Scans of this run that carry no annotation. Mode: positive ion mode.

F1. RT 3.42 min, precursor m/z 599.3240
| m/z | rel. int. |
|---|---|
| 599.323 | 100 |

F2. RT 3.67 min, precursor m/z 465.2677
| m/z | rel. int. |
|---|---|
| 177.053 | 5 |
| 322.208 | 6 |
| 451.227 | 6 |
| 465.266 | 100 |

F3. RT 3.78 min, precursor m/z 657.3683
| m/z | rel. int. |
|---|---|
| 657.367 | 100 |

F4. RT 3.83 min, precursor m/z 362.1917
| m/z | rel. int. |
|---|---|
| 189.042 | 11 |
| 281.091 | 12 |
| 359.673 | 19 |
| 362.189 | 100 |

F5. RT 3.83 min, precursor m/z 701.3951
| m/z | rel. int. |
|---|---|
| 701.392 | 100 |

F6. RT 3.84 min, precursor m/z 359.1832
| m/z | rel. int. |
|---|---|
| 145.018 | 22 |
| 163.027 | 41 |
| 189.039 | 59 |
| 196.083 | 29 |
| 207.052 | 24 |
| 218.097 | 20 |
| 233.066 | 49 |
| 251.077 | 21 |
| 259.082 | 18 |
| 277.094 | 23 |
| 337.166 | 24 |
| 359.181 | 100 |

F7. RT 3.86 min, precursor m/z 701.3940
| m/z | rel. int. |
|---|---|
| 701.393 | 100 |

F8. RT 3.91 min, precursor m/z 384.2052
| m/z | rel. int. |
|---|---|
| 133.080 | 5 |
| 205.129 | 5 |
| 381.701 | 5 |
| 382.197 | 5 |
| 384.203 | 100 |

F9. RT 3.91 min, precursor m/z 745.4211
| m/z | rel. int. |
|---|---|
| 745.420 | 100 |

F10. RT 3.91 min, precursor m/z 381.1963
| m/z | rel. int. |
|---|---|
| 139.051 | 16 |
| 174.069 | 26 |
| 189.038 | 15 |
| 196.089 | 19 |
| 227.051 | 15 |
| 233.069 | 22 |
| 240.110 | 16 |
| 251.082 | 18 |
| 277.095 | 35 |
| 337.680 | 21 |
| 359.184 | 25 |
| 381.194 | 100 |

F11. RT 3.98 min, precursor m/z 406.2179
| m/z | rel. int. |
|---|---|
| 303.118 | 4 |
| 329.154 | 4 |
| 403.197 | 5 |
| 406.216 | 100 |

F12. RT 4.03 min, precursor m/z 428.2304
| m/z | rel. int. |
|---|---|
| 133.084 | 4 |
| 163.028 | 3 |
| 177.107 | 3 |
| 403.194 | 3 |
| 425.719 | 3 |
| 426.221 | 5 |
| 428.228 | 100 |

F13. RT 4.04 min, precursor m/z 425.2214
| m/z | rel. int. |
|---|---|
| 133.086 | 23 |
| 144.078 | 22 |
| 189.043 | 20 |
| 207.049 | 23 |
| 233.063 | 23 |
| 262.120 | 36 |
| 277.092 | 31 |
| 403.206 | 29 |
| 403.709 | 19 |
| 425.219 | 100 |

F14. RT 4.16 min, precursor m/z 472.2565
| m/z | rel. int. |
|---|---|
| 133.086 | 4 |
| 144.075 | 2 |
| 177.109 | 2 |
| 233.073 | 2 |
| 469.245 | 5 |
| 469.744 | 3 |
| 470.249 | 2 |
| 470.741 | 2 |
| 472.255 | 100 |

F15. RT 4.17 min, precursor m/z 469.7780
| m/z | rel. int. |
|---|---|
| 144.076 | 56 |
| 166.090 | 58 |
| 177.108 | 77 |
| 240.106 | 58 |
| 277.099 | 100 |

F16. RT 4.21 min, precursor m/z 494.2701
| m/z | rel. int. |
|---|---|
| 133.085 | 3 |
| 144.075 | 2 |
| 221.139 | 1 |
| 349.191 | 2 |
| 491.262 | 5 |
| 491.765 | 3 |
| 494.268 | 100 |

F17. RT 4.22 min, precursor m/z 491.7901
| m/z | rel. int. |
|---|---|
| 133.085 | 68 |
| 144.074 | 46 |
| 166.090 | 30 |
| 177.053 | 41 |
| 177.109 | 100 |
| 218.098 | 44 |
| 233.073 | 37 |
| 262.117 | 31 |
| 277.096 | 34 |
| 469.249 | 30 |

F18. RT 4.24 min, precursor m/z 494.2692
| m/z | rel. int. |
|---|---|
| 491.263 | 10 |
| 491.764 | 6 |
| 492.263 | 7 |
| 494.268 | 100 |

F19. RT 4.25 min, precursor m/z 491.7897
| m/z | rel. int. |
|---|---|
| 133.087 | 100 |

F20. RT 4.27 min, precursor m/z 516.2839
| m/z | rel. int. |
|---|---|
| 133.085 | 2 |
| 144.076 | 1 |
| 166.092 | 1 |
| 177.113 | 1 |
| 513.273 | 4 |
| 513.782 | 3 |
| 514.271 | 1 |
| 516.283 | 100 |

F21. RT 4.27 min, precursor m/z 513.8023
| m/z | rel. int. |
|---|---|
| 133.088 | 57 |
| 144.074 | 48 |
| 166.088 | 62 |
| 177.110 | 100 |
| 188.103 | 33 |
| 243.122 | 29 |
| 491.269 | 55 |
| 512.248 | 32 |

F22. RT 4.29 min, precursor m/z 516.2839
| m/z | rel. int. |
|---|---|
| 133.086 | 9 |
| 166.089 | 4 |
| 177.113 | 4 |
| 513.270 | 6 |
| 513.779 | 6 |
| 516.281 | 100 |

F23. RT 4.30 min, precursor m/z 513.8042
| m/z | rel. int. |
|---|---|
| 133.085 | 100 |
| 139.050 | 77 |

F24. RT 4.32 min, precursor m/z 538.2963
| m/z | rel. int. |
|---|---|
| 133.086 | 2 |
| 144.075 | 3 |
| 166.092 | 1 |
| 177.110 | 2 |
| 218.098 | 1 |
| 221.136 | 1 |
| 233.066 | 3 |
| 535.279 | 4 |
| 535.786 | 7 |
| 538.295 | 100 |

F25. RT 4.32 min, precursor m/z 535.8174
| m/z | rel. int. |
|---|---|
| 133.084 | 100 |
| 144.077 | 75 |
| 166.088 | 37 |
| 177.111 | 50 |
| 221.143 | 30 |
| 262.121 | 30 |
| 513.262 | 41 |

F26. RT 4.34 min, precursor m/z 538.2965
| m/z | rel. int. |
|---|---|
| 133.083 | 5 |
| 144.075 | 4 |
| 535.282 | 7 |
| 535.790 | 10 |
| 538.295 | 100 |

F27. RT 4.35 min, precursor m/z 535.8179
| m/z | rel. int. |
|---|---|
| 133.083 | 100 |
| 513.269 | 55 |

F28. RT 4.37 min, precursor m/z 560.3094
| m/z | rel. int. |
|---|---|
| 144.075 | 3 |
| 166.086 | 2 |
| 177.112 | 3 |
| 557.303 | 3 |
| 557.798 | 3 |
| 558.310 | 2 |
| 560.308 | 100 |

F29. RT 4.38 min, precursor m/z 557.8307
| m/z | rel. int. |
|---|---|
| 133.088 | 71 |
| 144.074 | 61 |
| 177.113 | 77 |
| 221.138 | 100 |

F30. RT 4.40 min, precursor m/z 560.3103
| m/z | rel. int. |
|---|---|
| 102.066 | 9 |
| 133.082 | 14 |
| 177.117 | 5 |
| 560.308 | 100 |

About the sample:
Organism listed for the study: Homo sapiens
Mass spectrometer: maXis
Preparation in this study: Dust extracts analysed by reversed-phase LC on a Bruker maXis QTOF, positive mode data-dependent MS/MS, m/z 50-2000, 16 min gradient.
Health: asthma
Material: child mattress dust
Title: Mattress Dust
